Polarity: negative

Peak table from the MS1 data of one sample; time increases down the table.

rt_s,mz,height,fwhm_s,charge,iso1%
295,178.063,5.6e1,3,-,-
295,807.307,5.6e1,3,-,-
295,800.106,5.4e1,5,-,-
295,484.999,5.0e1,7,-,-
295,747.052,4.0e1,5,-,-
295,135.043,3.0e1,4,-,-
295,203.070,2.6e1,3,-,-
295,533.158,2.6e1,4,-,-
295,808.293,2.6e1,6,-,-
295,824.294,1.9e1,4,-,-
295,778.057,1.8e1,4,-,-
295,152.046,1.6e1,4,-,-
295,858.995,1.3e1,4,-,-
295,695.144,5.6e1,6,-,-
295,699.118,3.6e1,4,-,-
295,806.015,1.6e1,4,-,-
296,455.034,5.2e1,6,-,-
296,1128.065,2.7e1,6,-,-
296,384.974,1.5e1,4,-,-
296,172.836,1.4e1,7,-,-
297,307.165,3.5e1,4,-,-
297,562.132,2.3e1,5,-,-
297,753.211,2.2e1,6,-,-
297,467.166,4.5e1,3,-,-
297,696.129,1.4e1,4,-,-
297,446.991,1.0e1,5,-,-
298,499.910,3.4e1,9,-,-
298,467.945,2.4e1,7,-,-
298,102.949,1.4e1,5,-,-
298,461.942,1.1e1,3,-,-
298,353.102,9.5e0,4,-,-
299,420.986,4.6e1,3,-,-
299,728.060,4.5e1,3,-,-
299,187.941,3.4e1,5,-,-
299,501.906,3.4e1,7,-,-
299,1070.117,2.1e1,4,-,-
299,166.056,1.7e1,4,-,-
299,225.065,3.9e1,4,-,-
299,338.064,3.8e1,4,-,-
299,207.027,3.1e1,6,-,-
299,770.020,2.8e1,5,-,-
299,764.042,1.4e1,5,-,-
300,143.949,3.8e1,5,-,-
300,231.928,2.3e1,5,-,-
300,172.831,1.3e1,4,-,-
300,447.112,1.7e1,3,-,-
300,341.104,1.4e1,4,-,-
300,557.250,9.1e0,5,-,-
300,765.284,8.1e0,3,-,-
300,174.826,6.1e0,3,-,-
302,115.919,1.4e1,5,-,-
303,168.839,1.7e1,5,-,-
303,162.979,5.1e0,4,-,-
303,819.251,3.6e0,5,-,-
304,358.122,1.3e1,5,-,-
304,519.180,2.3e1,3,-,-
305,807.268,1.7e1,7,-,-
305,535.304,9.1e0,4,-,-
305,173.864,4.9e0,5,-,-
305,795.258,1.3e1,3,-,-
305,163.033,1.1e1,5,-,-
306,635.237,1.2e1,5,-,-
306,492.088,9.1e0,4,-,-
306,197.807,5.1e0,4,-,-
306,119.049,2.9e1,5,-,-
307,172.829,1.3e1,4,-,-
307,162.844,7.1e0,4,-,-
307,134.864,6.7e0,2,-,-
308,514.106,2.0e1,4,-,-
308,656.107,1.5e1,4,-,-
308,436.044,7.1e0,6,-,-
308,825.300,6.1e0,5,-,-
308,628.074,4.1e0,5,-,-
308,409.182,2.8e1,4,-,-
308,168.836,1.0e1,6,-,-
308,658.111,9.6e0,3,-,-
309,118.992,6.7e0,4,-,-
309,183.014,1.8e1,8,-,-
309,941.324,5.1e0,3,-,-
310,174.830,8.1e0,14,-,-
311,450.079,4.1e1,4,-,-
311,101.026,7.1e0,5,-,-
312,812.270,3.0e0,6,-,-
312,943.366,3.0e0,5,-,-
312,159.894,6.1e0,3,-,-
313,137.008,5.1e1,17,-,-
313,170.832,1.8e1,4,-,-
313,575.161,6.0e0,4,-,-
313,125.872,8.7e0,4,-,-
313,733.050,4.1e0,5,-,-
314,134.986,8.1e0,8,-,-
314,699.145,5.9e0,5,-,-
315,775.235,2.0e1,6,-,-
315,551.169,1.2e1,3,-,-
315,796.257,4.2e0,5,-,-
315,168.840,1.5e1,9,-,-
316,121.027,4.6e1,4,-,-
316,137.006,4.5e1,5,-,-
316,162.841,5.1e0,4,-,-
316,501.158,5.1e1,6,1,26
316,530.081,1.5e1,3,-,-
316,554.068,1.2e1,3,-,-
317,542.048,3.1e1,4,-,-
317,963.165,2.4e1,4,-,-
317,925.200,4.9e1,3,-,-
317,504.067,3.2e1,4,-,-
317,947.172,3.2e1,4,-,-
318,414.085,3.7e1,4,-,-
318,845.241,8.5e0,6,-,-
318,723.107,6.1e0,7,-,-
318,1270.395,5.1e0,4,-,-
318,577.004,4.0e1,5,-,-
319,677.933,1.7e1,4,-,-
319,117.932,1.1e1,5,-,-
319,484.063,9.6e0,8,-,-
319,112.982,8.1e0,4,-,-
319,733.050,5.1e0,3,-,-
320,745.299,3.5e1,5,-,-
320,419.131,2.6e1,5,-,-
321,759.243,1.9e1,4,-,-
321,162.837,7.1e0,7,-,-
321,558.218,2.4e1,5,-,-
321,535.141,6.9e0,5,-,-
322,145.932,8.1e0,4,-,-
322,116.927,4.7e1,28,-,-
322,183.012,2.1e1,16,-,-
322,778.351,1.4e1,4,-,-
322,134.869,9.4e0,5,-,-
323,704.261,2.5e1,5,-,-
323,699.254,1.4e1,6,-,-
323,103.918,1.1e1,8,-,-
324,146.935,1.4e1,5,-,-
324,414.076,5.9e0,4,-,-
324,160.839,8.1e0,6,-,-
324,661.260,8.0e0,8,-,-
324,799.230,6.1e0,4,-,-
325,427.197,1.7e1,4,-,-
325,751.265,4.1e0,5,-,-
325,708.085,1.5e1,2,-,-
325,206.968,8.1e0,4,-,-
325,743.037,7.1e0,4,-,-
325,810.013,4.1e0,4,-,-
326,223.058,4.8e1,5,-,-
326,115.920,1.7e1,8,-,-
326,367.100,2.7e1,3,-,-
326,679.115,1.4e1,5,-,-
327,607.137,1.1e1,4,-,-
327,100.935,6.1e0,5,-,-
327,133.013,1.2e1,6,-,-
327,574.164,8.5e0,4,-,-
327,132.872,6.1e0,3,-,-
327,761.277,6.1e0,7,-,-
328,660.253,2.5e1,8,-,-
328,681.361,2.2e1,5,-,-
328,718.055,1.0e1,6,-,-
328,645.245,5.3e0,4,-,-
328,174.828,1.0e1,5,-,-
328,537.314,6.1e0,6,-,-
328,561.114,5.1e0,3,-,-
329,103.921,1.1e1,5,-,-
329,174.875,7.9e0,10,-,-
329,723.139,4.1e0,4,-,-
329,536.313,1.0e1,5,-,-
330,759.233,1.3e1,8,-,-
330,427.093,1.3e1,5,-,-
330,145.927,8.1e0,7,-,-
330,174.882,1.4e1,5,-,-
330,127.865,8.1e0,7,-,-
330,141.867,6.1e0,5,-,-
331,125.874,1.5e1,4,-,-
331,162.845,9.1e0,4,-,-
331,445.113,4.1e0,6,-,-
331,162.982,9.1e0,4,-,-
332,102.949,2.0e1,11,-,-
332,190.887,4.7e0,5,-,-
332,170.832,1.7e1,9,-,-
332,619.339,5.1e0,5,-,-
333,677.123,3.3e1,13,-,-
333,592.180,5.2e1,5,-,-
333,535.306,2.1e1,5,-,-
334,187.089,5.1e0,4,-,-
334,115.000,4.1e0,3,-,-
334,385.161,4.1e0,3,-,-
334,178.970,4.1e0,6,-,-
335,117.927,1.1e1,11,-,-
335,757.236,3.8e1,6,-,-
335,183.014,1.7e1,4,-,-
336,490.090,2.1e1,3,-,-
336,640.055,3.2e0,4,-,-
336,160.843,1.3e1,10,-,-
336,122.894,6.9e0,3,-,-
337,133.013,7.5e0,3,-,-
337,677.135,2.6e1,4,-,-
338,168.844,1.4e1,4,-,-
339,125.875,2.1e1,5,-,-
339,172.830,1.6e1,5,-,-
339,127.870,1.3e1,13,-,-
339,225.111,3.2e1,5,-,-
339,387.155,1.8e1,6,-,-
339,523.341,1.0e1,6,-,-
